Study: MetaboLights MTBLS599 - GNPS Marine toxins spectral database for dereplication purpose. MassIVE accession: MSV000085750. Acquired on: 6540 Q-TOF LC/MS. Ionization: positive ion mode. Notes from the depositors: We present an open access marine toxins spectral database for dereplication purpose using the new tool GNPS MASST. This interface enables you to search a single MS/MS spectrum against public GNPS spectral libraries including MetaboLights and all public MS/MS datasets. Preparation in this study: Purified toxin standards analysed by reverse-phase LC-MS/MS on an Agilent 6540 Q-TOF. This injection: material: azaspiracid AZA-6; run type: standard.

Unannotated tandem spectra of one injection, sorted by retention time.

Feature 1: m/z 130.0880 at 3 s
62.929:100
64.927:35
65.038:7
67.053:8
68.048:6
69.070:6
77.038:25
79.054:9
81.070:7
90.976:14
91.054:15
107.049:7
123.079:6

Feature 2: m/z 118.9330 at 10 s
62.928:100
64.927:48
65.037:6
67.053:11
73.029:6
77.039:25
79.054:11
89.060:7
90.976:9
91.053:12
105.070:8
107.048:5

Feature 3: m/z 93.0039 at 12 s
62.928:100
64.926:52
65.038:10
67.054:9
72.936:8
77.039:25
79.054:12
80.050:6
81.070:6
84.959:6
89.061:6
90.976:12

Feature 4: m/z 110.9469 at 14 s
62.929:100
64.927:35
65.038:9
67.054:12
69.070:5
72.936:7
77.038:17
79.054:19
90.977:11
91.053:13
96.922:6

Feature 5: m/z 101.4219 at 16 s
62.929:100
64.926:42
67.053:10
71.929:7
72.936:10
73.027:5
77.038:21
79.054:12
80.947:5
81.070:7
90.975:8
91.054:14

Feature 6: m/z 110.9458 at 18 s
62.929:100
64.927:38
65.038:7
67.054:6
77.038:22
79.054:10
81.070:8
90.975:10
91.054:14
97.064:6

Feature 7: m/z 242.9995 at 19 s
62.929:100
64.927:38
65.038:7
67.054:7
67.935:9
72.937:7
73.028:6
77.038:20
79.054:10
81.070:7
90.977:10
91.053:14
158.964:8
190.911:10

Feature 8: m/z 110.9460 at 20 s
62.928:100
64.927:39
65.039:8
67.054:8
72.936:5
73.027:5
77.038:19
79.052:12
81.069:4
84.959:5
87.042:5
89.060:6
90.976:11
91.054:8

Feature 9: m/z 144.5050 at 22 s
67.053:33
73.027:13
77.039:30
79.054:25
80.947:31
81.069:47
84.081:52
87.044:17
89.059:20
90.976:24
91.053:15
99.044:15
102.091:100
123.116:22

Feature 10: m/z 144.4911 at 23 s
62.054:10
67.047:24
73.021:14
77.031:20
79.046:20
80.939:23
81.061:49
84.072:58
87.036:15
89.051:24
90.967:20
99.034:16
102.081:100
123.104:21

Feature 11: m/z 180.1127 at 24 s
67.048:13
73.021:15
77.031:11
79.046:10
80.940:11
81.062:37
84.072:44
87.036:10
89.051:22
90.968:11
99.034:13
102.081:100
123.104:21
159.050:10

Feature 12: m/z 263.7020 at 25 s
67.054:17
73.028:15
77.038:16
79.054:14
80.947:18
81.069:38
84.080:54
87.044:15
89.059:22
90.976:13
91.054:13
99.043:13
102.091:100
123.116:23

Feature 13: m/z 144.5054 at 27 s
67.054:32
73.029:21
77.038:18
79.054:23
80.948:39
81.070:57
84.080:54
85.064:15
87.043:24
89.059:32
90.976:24
91.054:15
102.091:100
123.116:22

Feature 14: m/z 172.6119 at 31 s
62.060:12
62.928:8
67.054:20
77.038:19
79.054:16
80.947:8
81.069:47
84.080:74
85.064:8
95.086:8
99.043:25
102.091:100
123.117:29
145.049:20

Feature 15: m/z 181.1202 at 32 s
62.060:7
65.038:9
67.054:12
77.038:19
79.054:14
81.070:50
84.080:72
95.085:8
99.043:17
102.091:100
115.039:10
123.116:33
145.048:18
159.065:8

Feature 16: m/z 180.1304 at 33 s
62.929:28
64.927:14
65.038:10
67.054:23
77.038:31
79.054:16
81.070:64
84.080:87
95.085:12
99.044:22
102.091:100
115.039:12
123.116:35
145.049:20

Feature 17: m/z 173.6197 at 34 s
62.928:43
67.054:30
77.038:39
79.053:22
81.069:61
84.080:63
91.054:15
95.085:14
99.043:16
102.091:100
115.038:14
123.116:38
145.049:17
159.064:12

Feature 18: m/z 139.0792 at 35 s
62.923:47
64.921:21
65.033:20
67.047:39
77.031:58
79.047:24
81.063:67
84.073:91
90.968:16
91.046:23
99.035:29
100.102:19
102.082:100
123.105:41

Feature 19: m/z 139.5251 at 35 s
62.928:56
64.927:16
65.038:17
67.054:41
77.038:51
79.054:25
81.069:65
84.081:66
90.976:16
91.053:37
99.043:30
100.112:24
102.091:100
123.116:31

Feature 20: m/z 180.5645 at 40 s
62.929:100
64.927:35
67.053:21
77.038:22
79.053:19
81.070:36
84.080:44
90.976:14
95.084:14
99.044:12
102.091:41
123.116:24
145.048:13
159.065:13

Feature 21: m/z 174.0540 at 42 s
62.928:100
64.927:34
65.038:12
67.054:20
77.038:26
79.053:20
81.069:34
84.080:36
90.977:17
91.054:27
102.091:36
115.038:11
123.116:23
159.065:14

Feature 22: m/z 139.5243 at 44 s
62.929:100
64.927:38
67.053:12
72.937:8
77.038:21
79.054:15
81.069:18
84.080:28
90.976:12
91.053:12
95.085:9
99.043:13
102.091:31
123.116:20

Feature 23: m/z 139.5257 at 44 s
62.929:100
64.927:42
67.054:16
77.038:27
79.054:15
80.947:8
81.069:18
84.080:24
87.044:9
90.976:13
91.053:13
99.044:13
102.090:38
123.116:13

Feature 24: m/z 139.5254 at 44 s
62.928:100
64.926:39
65.038:9
67.054:11
72.937:8
77.038:19
79.054:11
81.069:28
84.081:32
90.976:8
91.053:11
99.045:8
102.091:38
123.115:16

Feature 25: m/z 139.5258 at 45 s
62.929:100
64.927:42
67.054:12
73.028:8
77.038:25
79.054:9
81.070:29
84.081:26
90.976:13
91.054:15
99.044:13
102.091:26
115.040:10
123.116:18

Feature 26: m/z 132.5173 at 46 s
62.928:100
64.927:42
65.039:14
67.053:17
77.038:21
79.054:14
81.069:24
84.080:31
90.975:16
91.054:11
99.043:15
102.091:32
115.037:9
123.116:19

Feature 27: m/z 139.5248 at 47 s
62.929:100
64.927:41
67.054:20
77.038:21
79.053:9
81.070:30
84.080:29
91.054:16
95.085:11
99.043:20
102.091:29
115.038:16
115.052:10
123.116:16

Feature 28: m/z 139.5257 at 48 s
62.929:100
64.926:41
65.038:9
67.053:24
77.038:25
79.054:18
81.070:28
84.080:20
90.976:15
91.054:19
99.044:13
102.090:28
115.038:17
123.116:12

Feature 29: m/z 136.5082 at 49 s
62.929:100
64.927:48
67.053:16
69.069:8
77.038:26
79.053:17
81.070:23
84.081:20
90.976:10
91.054:17
95.085:8
99.043:14
102.091:36
123.117:15

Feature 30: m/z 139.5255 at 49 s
62.928:100
64.926:32
65.039:10
67.054:11
72.937:9
77.038:28
79.054:14
81.069:25
84.080:21
90.975:14
91.054:16
99.043:11
102.090:34
123.116:18
